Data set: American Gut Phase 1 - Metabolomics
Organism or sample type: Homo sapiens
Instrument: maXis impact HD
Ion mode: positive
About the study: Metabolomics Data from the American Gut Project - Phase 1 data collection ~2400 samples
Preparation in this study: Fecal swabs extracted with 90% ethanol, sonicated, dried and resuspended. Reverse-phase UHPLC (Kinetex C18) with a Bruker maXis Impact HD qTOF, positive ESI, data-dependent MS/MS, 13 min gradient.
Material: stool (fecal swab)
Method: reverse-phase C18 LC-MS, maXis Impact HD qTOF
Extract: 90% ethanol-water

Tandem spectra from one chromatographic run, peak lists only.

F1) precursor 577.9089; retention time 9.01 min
{"moz": [81.0308, 98.9822, 99.0827, 117.0924, 133.0820, 146.1142, 175.1348, 198.9095, 227.1991, 228.2023, 228.8975, 229.2012, 233.1808, 255.2341, 309.2301, 325.3102, 369.7654, 395.0663, 431.3296, 575.4039, 576.4088, 577.9053], "h": [24, 47, 16, 63, 31, 22, 29, 41, 100, 23, 17, 17, 28, 95, 16, 32, 19, 16, 17, 61, 30, 34]}

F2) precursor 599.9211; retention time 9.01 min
{"moz": [117.0945, 121.1035, 124.0876, 137.0984, 142.0863, 150.0998, 161.9657, 166.0983, 227.1962, 244.1677, 255.2351, 285.2026, 359.2913, 373.9744, 548.4100, 558.0196, 575.3803, 592.0309, 595.3968, 597.4604, 597.9230, 598.4151], "h": [20, 13, 13, 15, 16, 14, 18, 40, 76, 14, 100, 13, 16, 22, 13, 14, 20, 19, 13, 12, 13, 15]}

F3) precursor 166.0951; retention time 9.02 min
{"moz": [83.0615, 107.0602, 123.0928, 124.0864, 125.0252, 125.0697, 125.0844, 148.0874, 151.0055, 166.0982], "h": [3, 3, 3, 85, 3, 5, 5, 10, 3, 100]}

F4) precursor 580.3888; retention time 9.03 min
{"moz": [81.0305, 98.9810, 117.0877, 157.1220, 211.2042, 227.2000, 255.2341, 267.1754, 282.2745, 283.2635, 283.2863, 308.2959, 324.3045, 325.3018, 331.0841, 435.3668, 530.2212, 567.2068, 577.3788, 577.9118, 578.4221, 580.3891], "h": [2, 3, 2, 2, 1, 6, 8, 2, 4, 2, 2, 2, 2, 2, 1, 3, 2, 2, 2, 3, 3, 100]}

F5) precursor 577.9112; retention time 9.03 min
{"moz": [81.0322, 98.9843, 108.0846, 109.1039, 150.8418, 166.1270, 186.1241, 199.1697, 215.1504, 227.1989, 233.1726, 244.1719, 255.2292, 279.2034, 282.2776, 283.2610, 324.2866, 477.3180, 575.3839, 575.4919, 576.3845, 577.9099], "h": [26, 26, 33, 20, 15, 16, 21, 17, 16, 100, 18, 33, 55, 17, 43, 17, 39, 15, 58, 17, 24, 91]}

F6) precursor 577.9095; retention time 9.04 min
{"moz": [81.0319, 87.0437, 98.9839, 108.0849, 117.0906, 209.1383, 227.1990, 228.1970, 255.2292, 256.2305, 268.9830, 282.2780, 283.2606, 315.2151, 326.9500, 341.3118, 358.2770, 452.4954, 465.2852, 575.3768, 576.3845, 577.9101], "h": [22, 19, 35, 14, 37, 13, 100, 30, 46, 22, 20, 11, 13, 11, 13, 14, 12, 11, 11, 64, 24, 77]}

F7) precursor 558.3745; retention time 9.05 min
{"moz": [122.9980, 123.0882, 124.0862, 125.0760, 126.0647, 205.0820, 208.9171, 211.2005, 227.1971, 255.2287, 267.1700, 284.8069, 289.1100, 301.1945, 403.2601, 456.3145, 487.2989, 503.3242, 555.2869, 555.9109, 556.3861, 558.3765], "h": [2, 2, 28, 2, 9, 1, 1, 2, 9, 9, 3, 2, 2, 2, 1, 1, 2, 3, 1, 4, 3, 100]}

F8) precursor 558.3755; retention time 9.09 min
{"moz": [89.0599, 115.0728, 123.0974, 124.0882, 125.0740, 125.0924, 126.0632, 137.1298, 222.1354, 227.2037, 228.1972, 233.1725, 253.1241, 262.2567, 267.1693, 337.7468, 357.0384, 373.1985, 503.3177, 513.3423, 538.3838, 558.3755], "h": [4, 3, 8, 45, 6, 8, 8, 4, 4, 9, 4, 4, 4, 5, 6, 5, 4, 5, 4, 4, 4, 100]}

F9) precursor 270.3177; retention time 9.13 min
{"moz": [113.1316, 140.0460, 229.1212, 231.1244, 253.2097, 270.3156], "h": [2, 4, 6, 8, 3, 100]}

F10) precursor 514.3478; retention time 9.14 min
{"moz": [107.9690, 117.0886, 161.1167, 177.1260, 187.0580, 211.2130, 227.2047, 228.1974, 256.2301, 267.1659, 282.2823, 284.2565, 285.1649, 355.1942, 377.6705, 409.2926, 435.3532, 455.2826, 493.8436, 511.4476, 512.3752, 514.3488], "h": [9, 7, 6, 7, 7, 8, 9, 6, 8, 9, 8, 6, 7, 6, 10, 8, 14, 6, 6, 7, 7, 100]}

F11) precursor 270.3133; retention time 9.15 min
{"moz": [80.9495, 85.0999, 148.0832, 153.9740, 191.1197, 270.3160], "h": [5, 13, 6, 8, 6, 100]}

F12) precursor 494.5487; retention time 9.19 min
{"moz": [85.1027, 98.9365, 98.9842, 99.1193, 116.9936, 123.1180, 131.0900, 158.9686, 182.9694, 242.2907, 255.1537, 255.2320, 267.1746, 289.1426, 354.9839, 377.2417, 435.3621, 457.3464, 489.8189, 492.3370, 492.5630, 492.8557], "h": [25, 10, 100, 19, 40, 13, 12, 11, 11, 27, 11, 10, 23, 11, 10, 14, 19, 31, 13, 29, 14, 14]}

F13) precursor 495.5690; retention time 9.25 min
{"moz": [98.9833, 116.9957, 117.0947, 131.0537, 155.0179, 177.9885, 241.0775, 255.2367, 263.2981, 267.1701, 268.1768, 270.3176, 284.7807, 284.8139, 285.8162, 337.3110, 377.2794, 435.3615, 457.2770, 457.3375, 493.5447, 495.5694], "h": [88, 6, 8, 6, 5, 5, 5, 8, 6, 5, 8, 6, 5, 5, 6, 5, 8, 28, 7, 14, 6, 100]}

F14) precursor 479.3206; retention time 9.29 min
{"moz": [98.9844, 116.9910, 198.1778, 219.1369, 244.2442, 258.2594, 267.1785, 268.1729, 312.2981, 429.3643, 431.2963, 431.3502, 435.3587, 436.3654, 437.3575, 465.3683, 476.3083, 479.3243], "h": [100, 3, 3, 3, 4, 4, 6, 4, 4, 3, 3, 3, 17, 13, 5, 3, 3, 40]}

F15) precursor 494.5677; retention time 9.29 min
{"moz": [85.1040, 98.9658, 98.9845, 100.9852, 191.1767, 234.1215, 239.1401, 242.2881, 267.1698, 279.0789, 283.1720, 289.1423, 291.7972, 384.1960, 415.8930, 435.3646, 457.3499, 478.5002, 479.5171, 491.5246, 492.5411, 494.5676], "h": [2, 2, 12, 2, 2, 2, 2, 2, 4, 1, 1, 2, 2, 1, 2, 4, 2, 2, 2, 1, 2, 100]}

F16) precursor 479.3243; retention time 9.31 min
{"moz": [80.9718, 98.9839, 124.9375, 131.0361, 227.1952, 265.0912, 267.1740, 268.3066, 311.1353, 311.1650, 311.3058, 313.1811, 346.7949, 435.3548, 435.3860, 436.1766, 436.3578, 476.4319, 477.2692, 477.3127, 479.3267], "h": [5, 100, 3, 4, 3, 4, 9, 6, 4, 3, 4, 4, 4, 12, 6, 4, 7, 6, 7, 3, 55]}

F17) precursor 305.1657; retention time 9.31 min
{"moz": [91.0509, 92.0505, 190.0265], "h": [64, 39, 100]}

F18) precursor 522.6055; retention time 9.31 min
{"moz": [101.0588, 124.9362, 132.0675, 190.8622, 190.9088, 233.0199, 256.2577, 270.3266, 299.0528, 321.3310, 405.2220, 407.0325, 409.1694, 479.3262, 479.3610, 483.1713, 503.2832, 519.3184, 520.3105, 520.5463, 520.5793, 522.6017], "h": [7, 6, 8, 9, 7, 8, 7, 8, 10, 8, 7, 10, 7, 20, 6, 6, 9, 7, 6, 10, 8, 100]}

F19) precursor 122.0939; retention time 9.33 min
{"moz": [121.0844, 122.0188, 122.0700, 122.0948], "h": [36, 60, 100, 98]}

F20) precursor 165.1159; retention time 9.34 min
{"moz": [120.0808, 123.0769, 124.0857, 148.0858], "h": [6, 8, 100, 20]}

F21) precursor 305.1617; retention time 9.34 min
{"moz": [91.0545, 113.0602, 212.2388, 283.8006, 303.1429, 305.1589], "h": [10, 9, 23, 10, 12, 100]}

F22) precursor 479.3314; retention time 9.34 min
{"moz": [98.9836, 100.9820, 116.9930, 148.0505, 215.0961, 224.0053, 254.9446, 267.1704, 268.1841, 311.1382, 312.1293, 312.2833, 328.9913, 410.7707, 435.3595, 436.3380, 436.3726, 437.3861, 476.3281, 476.5290, 477.4883, 479.3267], "h": [100, 9, 4, 6, 6, 8, 5, 10, 9, 4, 6, 6, 7, 6, 26, 5, 12, 9, 5, 7, 6, 52]}

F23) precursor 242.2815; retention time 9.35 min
{"moz": [77.0074, 85.1019, 135.1143, 161.0692, 185.1306, 226.1110, 242.2842], "h": [4, 11, 4, 3, 4, 4, 100]}

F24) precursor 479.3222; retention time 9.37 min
{"moz": [98.9847, 128.1449, 153.1293, 162.9062, 168.9985, 219.1361, 227.2047, 233.0113, 234.0442, 256.2616, 267.1728, 268.1753, 283.2640, 405.1598, 431.3473, 435.3565, 435.3969, 436.3691, 438.3258, 456.4224, 476.3099, 479.3252], "h": [100, 7, 5, 6, 8, 5, 13, 6, 7, 13, 11, 11, 10, 8, 6, 13, 6, 10, 7, 10, 7, 80]}

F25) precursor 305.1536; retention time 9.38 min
{"moz": [87.9792, 88.9749, 143.9353, 158.9650, 170.0506, 212.2433, 223.1017, 303.1365], "h": [66, 49, 57, 83, 71, 71, 100, 51]}

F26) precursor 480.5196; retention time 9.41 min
{"moz": [87.0432, 98.9856, 116.0970, 116.9972, 124.9525, 147.0137, 229.2340, 256.2562, 267.1709, 270.2791, 310.9645, 311.1351, 312.9908, 313.1804, 315.0341, 437.3601, 465.3427, 477.1526, 477.3856, 480.5167], "h": [6, 13, 4, 7, 7, 5, 5, 6, 5, 4, 4, 11, 3, 3, 6, 6, 4, 5, 4, 100]}

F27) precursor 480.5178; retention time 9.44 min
{"moz": [98.9854, 109.0639, 124.9371, 184.9940, 233.1222, 243.2374, 256.2604, 257.2708, 286.3023, 311.1349, 311.2992, 396.9624, 463.3576, 464.4235, 465.3817, 478.2471, 480.5176], "h": [16, 3, 3, 4, 3, 4, 12, 3, 4, 3, 2, 3, 3, 2, 3, 4, 100]}

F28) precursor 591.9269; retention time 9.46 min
{"moz": [158.9396, 227.1986, 228.1992, 239.2424, 255.2279, 261.1953, 268.9399, 283.2643, 301.1621, 309.3339, 310.3083, 333.2987, 359.1960, 373.7707, 411.7765, 421.9157, 426.7570, 494.5661, 507.3480, 589.4048, 589.8555, 590.3906], "h": [25, 58, 22, 27, 49, 38, 26, 100, 20, 25, 56, 24, 23, 25, 27, 25, 23, 29, 23, 64, 27, 40]}

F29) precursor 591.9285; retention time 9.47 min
{"moz": [83.0836, 165.9158, 227.2033, 228.2079, 255.2363, 273.1885, 283.2633, 309.3322, 310.3059, 359.2780, 377.2406, 399.2237, 405.3409, 423.0731, 469.3247, 500.9352, 581.4421, 583.3060, 588.3923, 588.5475, 589.3983, 591.9228], "h": [27, 40, 100, 28, 80, 38, 96, 39, 63, 35, 42, 28, 31, 27, 26, 28, 29, 31, 29, 30, 43, 30]}

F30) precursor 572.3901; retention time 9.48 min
{"moz": [133.0831, 141.0258, 212.0220, 227.2004, 228.1995, 255.1966, 255.2265, 271.2589, 290.9362, 293.2458, 303.0236, 333.1949, 395.2023, 406.1590, 426.8223, 440.2542, 536.6597, 569.2921, 569.4004, 569.4924, 570.4216, 572.3948], "h": [10, 10, 7, 21, 8, 9, 11, 9, 7, 8, 8, 10, 8, 7, 8, 10, 10, 10, 13, 11, 23, 100]}

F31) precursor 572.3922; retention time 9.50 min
{"moz": [80.9459, 139.1108, 210.0761, 221.1365, 239.2383, 243.2279, 246.8429, 253.1569, 255.2296, 285.2627, 357.9605, 413.3614, 469.2966, 485.4502, 527.3498, 553.5002, 556.4475, 561.3949, 569.3244, 570.4141, 570.8702, 572.3904], "h": [3, 4, 4, 4, 3, 3, 4, 5, 7, 3, 4, 4, 5, 5, 4, 3, 5, 4, 8, 10, 6, 100]}

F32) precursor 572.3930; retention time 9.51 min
{"moz": [99.1195, 135.0984, 140.0777, 177.1097, 195.1256, 255.2288, 263.1537, 283.2621, 284.2729, 290.9465, 345.7269, 403.2908, 437.1869, 467.7286, 477.2300, 527.4230, 537.5624, 569.3126, 570.3976, 570.4332, 570.7075, 572.3925], "h": [3, 3, 4, 2, 3, 4, 2, 4, 3, 2, 2, 2, 2, 2, 2, 3, 3, 3, 3, 4, 3, 100]}

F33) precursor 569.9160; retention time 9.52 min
{"moz": [117.0916, 133.0838, 152.0054, 162.9057, 221.0271, 221.2258, 227.1997, 281.3008, 282.2861, 283.2901, 301.3005, 310.2967, 352.2449, 360.2750, 368.1180, 371.2105, 400.2049, 411.0568, 481.2603, 484.2676, 566.5554, 567.4628], "h": [32, 88, 35, 50, 32, 49, 53, 44, 49, 31, 34, 100, 37, 40, 29, 29, 35, 29, 38, 43, 29, 31]}

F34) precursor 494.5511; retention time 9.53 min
{"moz": [77.0057, 81.0710, 98.9845, 158.9642, 169.8585, 201.1259, 223.1167, 240.2694, 256.2156, 267.1661, 271.3206, 284.8093, 324.8853, 350.9773, 435.3492, 436.3687, 437.1918, 447.2173, 449.1917, 457.3424, 471.8114, 492.5498], "h": [13, 18, 100, 23, 15, 12, 12, 11, 12, 13, 14, 13, 11, 12, 29, 15, 17, 23, 12, 39, 12, 41]}

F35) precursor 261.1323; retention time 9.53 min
{"moz": [90.9760, 121.0794, 131.0712, 145.0886, 177.0976, 177.1356, 180.8622, 204.1321, 261.1298], "h": [7, 9, 6, 6, 6, 6, 5, 6, 100]}

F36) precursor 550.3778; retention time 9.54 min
{"moz": [109.1014, 124.9368, 148.0570, 170.0216, 175.1389, 196.1060, 212.0477, 227.0145, 281.9023, 313.2851, 331.1665, 410.7468, 433.2116, 438.8922, 479.3273, 480.3354, 493.0780, 494.9803, 547.4226, 548.3723, 548.6206, 550.3799], "h": [7, 7, 6, 6, 8, 5, 10, 6, 6, 6, 6, 6, 6, 6, 45, 10, 6, 7, 6, 7, 8, 100]}

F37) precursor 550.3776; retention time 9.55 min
{"moz": [90.9772, 98.9818, 112.0855, 156.1782, 168.0019, 188.0534, 227.1957, 287.1013, 298.3486, 311.2961, 325.0478, 419.3141, 439.0657, 453.1992, 479.2630, 479.3238, 480.3255, 482.7568, 483.2808, 501.1006, 548.4040, 550.3828], "h": [5, 5, 9, 6, 5, 5, 5, 9, 22, 5, 8, 6, 6, 10, 5, 29, 11, 5, 8, 5, 11, 100]}

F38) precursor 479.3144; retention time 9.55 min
{"moz": [98.9836, 124.9357, 226.9464, 228.2309, 240.1151, 256.2723, 257.2715, 267.1413, 267.1725, 308.8173, 309.8042, 311.1342, 312.1335, 340.1699, 396.0815, 404.2862, 421.2250, 435.3095, 436.1872, 461.1105], "h": [100, 16, 16, 50, 12, 16, 18, 14, 20, 16, 16, 65, 12, 27, 16, 16, 20, 16, 19, 11]}

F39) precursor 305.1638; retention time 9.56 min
{"moz": [113.0527, 173.8233, 194.9767, 205.0590, 241.0907, 262.9979, 287.1910, 288.1469, 302.9004, 303.1402, 305.1599], "h": [3, 7, 6, 4, 7, 3, 4, 7, 4, 9, 100]}

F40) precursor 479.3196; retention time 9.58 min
{"moz": [90.9727, 98.9845, 116.9936, 124.9374, 170.0890, 172.0809, 187.0481, 191.9038, 214.1150, 238.1629, 256.2631, 267.1713, 281.3023, 299.1972, 429.3818, 435.3494, 436.3708, 454.9410, 459.4548, 461.8911, 476.3141, 479.3226], "h": [12, 43, 4, 8, 4, 3, 4, 3, 5, 3, 12, 3, 3, 3, 5, 3, 5, 3, 3, 3, 3, 100]}

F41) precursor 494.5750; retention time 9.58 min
{"moz": [89.0575, 98.0745, 98.9850, 116.9902, 147.1191, 184.8894, 211.1742, 221.0889, 242.2915, 264.8637, 267.1683, 280.1754, 284.8182, 323.1591, 399.0715, 426.8947, 435.3590, 446.8271, 447.3838, 457.3271, 479.4634, 492.8353], "h": [25, 27, 100, 23, 23, 25, 20, 23, 24, 17, 43, 17, 28, 24, 21, 16, 37, 15, 25, 24, 27, 16]}

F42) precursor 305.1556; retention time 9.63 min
{"moz": [91.0501, 92.0589, 113.0591, 169.0294, 174.1323, 212.2352, 221.1640, 246.2148, 303.1383, 305.1591], "h": [3, 3, 4, 4, 2, 2, 4, 3, 23, 100]}

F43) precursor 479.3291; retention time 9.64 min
{"moz": [87.0439, 91.0771, 98.9842, 116.9980, 124.9381, 132.0978, 147.0174, 199.0637, 227.1944, 232.9672, 267.1617, 273.2664, 299.3041, 311.1172, 333.2571, 341.0446, 435.3183, 472.7952, 477.3017, 477.4030, 479.3222], "h": [2, 2, 14, 3, 5, 2, 3, 4, 2, 2, 3, 3, 2, 3, 2, 2, 3, 5, 2, 3, 100]}

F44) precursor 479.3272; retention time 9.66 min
{"moz": [87.0414, 98.9839, 124.9375, 138.9948, 163.0022, 179.1829, 229.2755, 259.1560, 283.1566, 285.1837, 285.2663, 304.1412, 311.1330, 326.8797, 350.0035, 351.0427, 420.2504, 433.2574, 435.3509, 460.4096, 477.2720, 477.3971], "h": [16, 100, 11, 11, 10, 7, 8, 9, 15, 8, 9, 13, 15, 9, 8, 7, 7, 8, 8, 14, 13, 8]}

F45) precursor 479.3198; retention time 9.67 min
{"moz": [82.9456, 98.9834, 124.9384, 147.9999, 168.0389, 186.9030, 228.2597, 242.2908, 252.9692, 267.1734, 283.2758, 311.1328, 333.9843, 337.2428, 397.0481, 409.0016, 435.3608, 456.9362, 461.4325, 477.0375, 477.2790, 479.3219], "h": [3, 21, 4, 5, 3, 3, 2, 4, 2, 3, 3, 2, 2, 2, 2, 3, 5, 3, 2, 4, 2, 100]}

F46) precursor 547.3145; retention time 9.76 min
{"moz": [80.9481, 124.9367, 142.9490, 216.9152, 277.1457, 311.1407, 311.2982, 343.0202, 404.0445, 435.2600, 441.3077, 478.0039, 478.3216, 479.3233, 480.3282, 481.3234, 544.4061, 545.2988, 545.3677, 545.4047], "h": [8, 5, 6, 5, 5, 5, 8, 5, 6, 6, 6, 5, 6, 100, 19, 6, 9, 5, 9, 7]}

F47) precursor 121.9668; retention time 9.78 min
{"moz": [82.0661, 121.9699], "h": [48, 100]}

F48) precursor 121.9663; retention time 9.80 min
{"moz": [80.0534, 93.0678, 107.0603, 121.9676], "h": [35, 27, 29, 100]}

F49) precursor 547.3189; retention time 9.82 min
{"moz": [190.0193, 226.9504, 298.3461, 301.1633, 309.1307, 312.1469, 352.8058, 390.9261, 438.2707, 479.3234, 480.3217, 480.3549, 481.3667, 483.0067, 494.9888, 521.3575, 544.3934, 545.0675, 545.3718, 545.4034, 547.3195], "h": [8, 4, 5, 5, 4, 4, 5, 4, 5, 100, 15, 5, 7, 6, 5, 4, 4, 4, 11, 9, 10]}

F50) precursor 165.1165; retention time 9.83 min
{"moz": [81.0403, 83.0555, 107.0580, 108.0692, 123.9169, 124.0496, 124.0657, 124.0872, 125.0682, 141.0670, 148.0860, 148.9548, 150.0667, 150.1023], "h": [7, 9, 9, 7, 6, 5, 5, 100, 7, 11, 7, 10, 6, 7]}

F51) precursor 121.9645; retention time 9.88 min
{"moz": [121.9665, 122.0710, 122.0941], "h": [84, 96, 100]}

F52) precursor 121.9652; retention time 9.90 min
{"moz": [121.9671, 122.0733, 122.0970], "h": [100, 48, 42]}

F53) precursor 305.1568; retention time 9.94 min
{"moz": [87.9776, 121.0641, 155.9647, 168.0368, 170.0316, 174.1261, 190.0199, 212.2384, 214.9966, 247.1056, 303.1487, 305.1588], "h": [6, 3, 3, 7, 9, 3, 3, 22, 3, 4, 6, 100]}

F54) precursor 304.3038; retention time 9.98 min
{"moz": [87.9773, 90.9758, 91.0539, 168.0370, 188.0028, 189.0231, 190.0207, 191.0229, 212.2352, 258.0078, 304.3000], "h": [9, 8, 34, 8, 7, 8, 25, 11, 15, 6, 100]}

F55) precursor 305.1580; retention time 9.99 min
{"moz": [87.9748, 91.0523, 104.0058, 107.9684, 140.0678, 147.0133, 151.0159, 155.9612, 169.0373, 180.1224, 190.0182, 191.0187, 212.2346, 213.2355, 219.1709, 245.0907, 262.1187, 303.1385, 305.1587], "h": [6, 14, 6, 5, 5, 4, 5, 6, 10, 5, 5, 5, 10, 15, 5, 5, 5, 5, 100]}

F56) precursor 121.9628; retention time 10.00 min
{"moz": [121.0766, 121.9690, 122.0713, 122.0946], "h": [57, 100, 31, 86]}

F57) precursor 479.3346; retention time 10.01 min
{"moz": [124.9366, 147.0026, 184.8868, 227.1953, 233.0289, 237.1088, 242.9489, 256.2409, 268.9601, 293.0352, 311.1307, 329.1519, 333.9789, 359.2286, 408.9678, 431.3610, 435.3661, 476.3079, 476.4307, 477.1674, 477.3189, 477.4197], "h": [100, 36, 33, 51, 44, 34, 40, 53, 31, 34, 97, 33, 46, 37, 31, 50, 51, 69, 31, 43, 93, 43]}

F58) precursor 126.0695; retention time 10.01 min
{"moz": [84.0833, 85.0661, 108.0804, 126.0662], "h": [10, 9, 5, 100]}

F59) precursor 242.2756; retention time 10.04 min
{"moz": [85.1007, 90.9736, 107.9637, 124.0847, 142.1612, 172.0903, 175.0331], "h": [100, 23, 27, 47, 14, 19, 38]}

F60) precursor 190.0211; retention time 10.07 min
{"moz": [87.9765, 104.0082, 104.0445, 130.0211, 147.0182, 147.0552, 148.0035, 148.0897, 148.1078, 149.0720, 161.0945], "h": [12, 100, 6, 13, 5, 7, 7, 7, 7, 8, 6]}
